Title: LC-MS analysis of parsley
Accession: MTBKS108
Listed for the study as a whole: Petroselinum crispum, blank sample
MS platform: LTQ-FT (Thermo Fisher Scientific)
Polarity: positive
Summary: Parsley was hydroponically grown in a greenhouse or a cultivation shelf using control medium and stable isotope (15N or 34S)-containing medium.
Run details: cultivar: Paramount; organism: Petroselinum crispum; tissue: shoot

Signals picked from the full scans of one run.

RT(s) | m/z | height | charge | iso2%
5149 | 480.3084 | 5.4e4 | - | -
5153 | 207.1016 | 2.8e4 | - | -
5160 | 746.4686 | 4.0e4 | 1 | 10
5164 | 207.1015 | 6.2e4 | 1 | -
5170 | 499.3264 | 3.1e4 | 1 | -
5172 | 534.3634 | 1.1e5 | 1 | 3
5184 | 318.1334 | 6.8e4 | - | -
5186 | 618.2331 | 1.2e5 | 1 | 6
5186 | 233.0444 | 4.1e4 | 1 | -
5188 | 601.2070 | 5.5e4 | 1 | 6
5190 | 318.1335 | 6.5e4 | 1 | -
5209 | 522.2829 | 3.2e4 | - | -
5213 | 496.3295 | 5.1e4 | 1 | 6
5217 | 991.6733 | 8.0e4 | 1 | 15
5231 | 622.3468 | 3.5e4 | 1 | -
5237 | 203.0336 | 9.5e4 | 1 | -
5243 | 568.1447 | 2.7e4 | 2 | -
5247 | 203.0339 | 1.2e5 | 1 | -
5247 | 558.2121 | 3.4e4 | 1 | -
5247 | 581.5702 | 3.0e4 | - | -
5247 | 526.1852 | 2.8e4 | - | -
5249 | 650.0085 | 2.8e4 | - | -
5250 | 581.5885 | 3.0e4 | - | -
5250 | 526.2013 | 2.9e4 | - | -
5258 | 284.2008 | 6.4e4 | 1 | -
5258 | 485.3413 | 4.1e4 | 1 | -
5268 | 578.3207 | 8.3e4 | 1 | 21
5268 | 522.3555 | 8.0e4 | 1 | 4
5288 | 327.2713 | 2.6e4 | 1 | 6
5303 | 357.2423 | 8.1e4 | 1 | 4
5305 | 436.2330 | 6.1e4 | 1 | -
5307 | 419.2065 | 3.3e4 | 1 | -
5335 | 327.2713 | 2.6e4 | - | -
5348 | 490.2682 | 1.1e5 | 1 | 9
5357 | 658.4163 | 5.7e4 | 1 | -
5359 | 277.1434 | 1.3e5 | 1 | -
5366 | 548.3106 | 2.7e4 | 1 | 11
5368 | 327.2713 | 2.6e4 | 1 | -
5383 | 522.3555 | 1.3e5 | 1 | -
5394 | 446.2420 | 6.3e4 | 1 | -
5402 | 327.2714 | 2.6e4 | - | -
5409 | 504.2842 | 2.8e4 | 1 | 11
5422 | 510.3638 | 3.2e4 | 1 | -
5441 | 235.1693 | 3.1e4 | 1 | -
5450 | 235.1693 | 5.0e4 | 1 | -
5452 | 373.1776 | 3.5e4 | 1 | -
5454 | 357.2036 | 3.3e4 | 1 | -
5497 | 618.4280 | 9.3e4 | 1 | 8
5515 | 853.4947 | 4.4e4 | 1 | 16
5548 | 684.4321 | 6.1e4 | 1 | 9
5555 | 327.2714 | 2.7e4 | 1 | -
5570 | 327.2714 | 2.8e4 | - | -
5609 | 750.3887 | 3.0e4 | 1 | -
5632 | 398.1963 | 5.6e4 | 1 | -
5634 | 618.4288 | 4.7e4 | 1 | 11
5645 | 695.4373 | 2.8e4 | 1 | 9
5647 | 730.4742 | 9.4e4 | 1 | 8
5649 | 617.4205 | 2.8e4 | - | -
5656 | 635.4313 | 3.5e4 | - | -
5667 | 279.1592 | 3.6e4 | 1 | -
5669 | 468.2384 | 4.0e4 | - | -
5684 | 421.2012 | 3.9e4 | 1 | -
5708 | 716.4591 | 2.8e4 | 1 | -
5717 | 501.3580 | 1.1e5 | 1 | 5
5717 | 719.3779 | 9.4e4 | 1 | 9
5717 | 698.4259 | 5.0e4 | 1 | -
5717 | 1378.8668 | 2.8e4 | 1 | 34
5719 | 703.4038 | 1.1e5 | 1 | 9
5723 | 617.4207 | 2.7e4 | - | -
5732 | 327.2715 | 2.7e4 | - | -
5741 | 1066.9066 | 3.0e4 | 1 | -
5747 | 1066.5726 | 3.4e4 | 1 | -
5750 | 531.3685 | 3.1e4 | 1 | -
5750 | 675.4113 | 2.6e4 | 1 | -
5750 | 731.3778 | 2.6e4 | 1 | -
5752 | 693.4216 | 1.1e5 | 1 | 10
5756 | 353.2112 | 1.2e5 | 1 | -
5756 | 763.4189 | 6.5e4 | 1 | 12
5756 | 409.1777 | 6.4e4 | 1 | 6
5758 | 618.4293 | 2.8e4 | 1 | 10
5806 | 699.4516 | 3.7e4 | 1 | -
5810 | 796.5219 | 2.6e4 | 1 | 13
5832 | 754.4745 | 4.2e4 | 1 | 9
5834 | 826.4844 | 2.9e4 | 1 | -
5856 | 782.4579 | 1.2e5 | 1 | 7
5856 | 473.3629 | 4.4e4 | 1 | -
5858 | 662.4403 | 2.6e4 | 1 | -
5861 | 864.5272 | 6.1e4 | 1 | 14
5876 | 721.4053 | 3.0e4 | 1 | 13
5880 | 759.3613 | 3.5e4 | 1 | 8
5891 | 403.2330 | 6.4e4 | 1 | -
5898 | 864.5276 | 4.8e4 | 1 | 18
5898 | 715.3349 | 4.7e4 | 1 | 12
5900 | 796.5219 | 7.3e4 | 1 | 10
5900 | 677.3792 | 5.8e4 | 1 | 7
5900 | 694.3826 | 3.0e4 | 1 | -
5915 | 409.2741 | 3.3e4 | 1 | -
5919 | 633.3528 | 5.9e4 | 1 | 8
5919 | 671.3086 | 5.3e4 | 1 | 10
5940 | 627.2827 | 6.6e4 | - | -
5940 | 589.3264 | 5.4e4 | 1 | 12
5942 | 611.3082 | 3.7e4 | 1 | -
5952 | 618.4244 | 8.5e4 | 1 | 5
5958 | 365.1994 | 4.6e4 | 1 | -
5958 | 590.3586 | 2.7e4 | 1 | -
5962 | 562.3126 | 7.6e4 | 1 | 12
5962 | 794.5070 | 6.5e4 | 1 | 10
5962 | 903.5285 | 2.7e4 | 1 | -
5964 | 576.3426 | 6.2e4 | 1 | 9
5966 | 820.5593 | 3.1e4 | 1 | -
5968 | 519.2967 | 4.7e4 | - | -
5970 | 299.2008 | 4.7e4 | - | -
5977 | 581.5736 | 2.6e4 | - | -
5979 | 581.3999 | 6.3e4 | - | -
5979 | 617.4114 | 4.6e4 | 1 | -
5979 | 483.2633 | 3.1e4 | 1 | -
5983 | 532.3161 | 1.1e5 | 1 | 8
5983 | 321.1731 | 8.3e4 | 1 | -
5983 | 546.3318 | 4.7e4 | 1 | -
5993 | 480.1578 | 2.7e4 | 1 | 15
5999 | 277.1467 | 6.8e4 | 1 | -
6003 | 367.1970 | 5.4e4 | 1 | 16
6003 | 712.4644 | 5.4e4 | 1 | -
6005 | 488.2896 | 1.1e5 | 1 | 15
6005 | 502.3054 | 5.5e4 | - | -
6007 | 938.5644 | 1.2e5 | 1 | 20
6007 | 475.2724 | 1.1e5 | - | -
6007 | 566.3122 | 6.7e4 | 1 | -
6007 | 581.5806 | 3.2e4 | - | -
6007 | 526.1937 | 3.0e4 | - | -
6009 | 583.4155 | 3.6e4 | 1 | -
6009 | 815.4364 | 3.3e4 | 1 | -
6011 | 323.1706 | 1.2e5 | 1 | 7
6013 | 451.1768 | 1.2e5 | 1 | 11
6013 | 444.2632 | 5.9e4 | 1 | -
6013 | 458.2789 | 4.2e4 | - | -
6013 | 546.5982 | 4.1e4 | 1 | -
6013 | 600.4207 | 2.5e4 | 1 | -
6014 | 581.5607 | 3.4e4 | - | -
6016 | 758.5063 | 5.1e4 | - | -
6016 | 720.5062 | 2.8e4 | - | -
6018 | 649.9798 | 3.4e4 | - | -
6018 | 526.1770 | 3.1e4 | - | -
6020 | 651.1570 | 5.6e4 | 1 | -
6020 | 970.6121 | 2.6e4 | 1 | 24
6023 | 782.5714 | 7.1e4 | - | -
6023 | 1016.6064 | 5.3e4 | 1 | -
6025 | 562.3268 | 3.8e4 | - | -
6025 | 581.5956 | 3.8e4 | - | -
6025 | 526.2115 | 3.7e4 | - | -
6025 | 650.0229 | 3.5e4 | - | -
6025 | 480.4510 | 2.7e4 | - | -
6029 | 618.4289 | 9.0e4 | 1 | 8
6031 | 581.6040 | 3.3e4 | - | -
6033 | 866.5487 | 4.7e4 | 1 | 17
6035 | 526.1948 | 3.6e4 | - | -
6035 | 650.0030 | 3.1e4 | - | -
6037 | 731.4358 | 5.4e4 | 1 | -
6037 | 726.4547 | 4.8e4 | 1 | -
6039 | 691.4430 | 8.2e4 | 1 | 10
6039 | 747.4093 | 6.2e4 | 1 | -
6039 | 673.4321 | 5.6e4 | 1 | -
6039 | 655.3981 | 2.8e4 | 1 | -
6041 | 818.5432 | 4.2e4 | 1 | -
6041 | 581.6037 | 3.8e4 | - | -
6041 | 600.4189 | 3.8e4 | 1 | 23
6043 | 299.2007 | 4.1e4 | 2 | -
6043 | 552.3326 | 3.1e4 | 1 | -
6043 | 529.3895 | 2.8e4 | 1 | -
6045 | 949.4827 | 5.1e4 | 1 | 21
6050 | 480.4230 | 2.8e4 | - | -
6052 | 421.2014 | 2.6e4 | 1 | -
6054 | 391.2846 | 1.1e5 | 1 | -
6054 | 721.4536 | 4.1e4 | 1 | -
6054 | 581.5702 | 3.7e4 | - | -
6054 | 526.1839 | 3.3e4 | - | -
6054 | 649.9854 | 3.1e4 | - | -
6058 | 867.5003 | 5.3e4 | 1 | -
6058 | 889.4834 | 5.1e4 | 1 | -
6060 | 783.5747 | 3.8e4 | 1 | -
6060 | 581.5791 | 3.7e4 | - | -
6064 | 619.4318 | 9.0e4 | 1 | -
6064 | 580.3278 | 4.4e4 | 1 | -
6065 | 617.4212 | 6.1e4 | - | -
6067 | 526.1677 | 3.3e4 | - | -
6067 | 649.9702 | 2.9e4 | - | -
6071 | 845.4566 | 1.3e5 | 1 | 12
6071 | 823.4747 | 1.1e5 | 1 | 11
6071 | 841.4380 | 3.1e4 | - | -
6071 | 854.5167 | 3.0e4 | 1 | -
6077 | 840.4357 | 2.7e4 | - | -
6080 | 581.5848 | 4.7e4 | - | -
6082 | 526.1947 | 4.5e4 | - | -
6082 | 613.8903 | 3.3e4 | - | -
6084 | 689.3979 | 5.4e4 | 1 | -
6084 | 863.5178 | 3.8e4 | 1 | -
6084 | 817.3718 | 3.2e4 | 1 | -
6085 | 810.4901 | 6.5e4 | 1 | 17
6085 | 634.3938 | 3.7e4 | 2 | -
6085 | 824.5068 | 3.0e4 | 1 | -
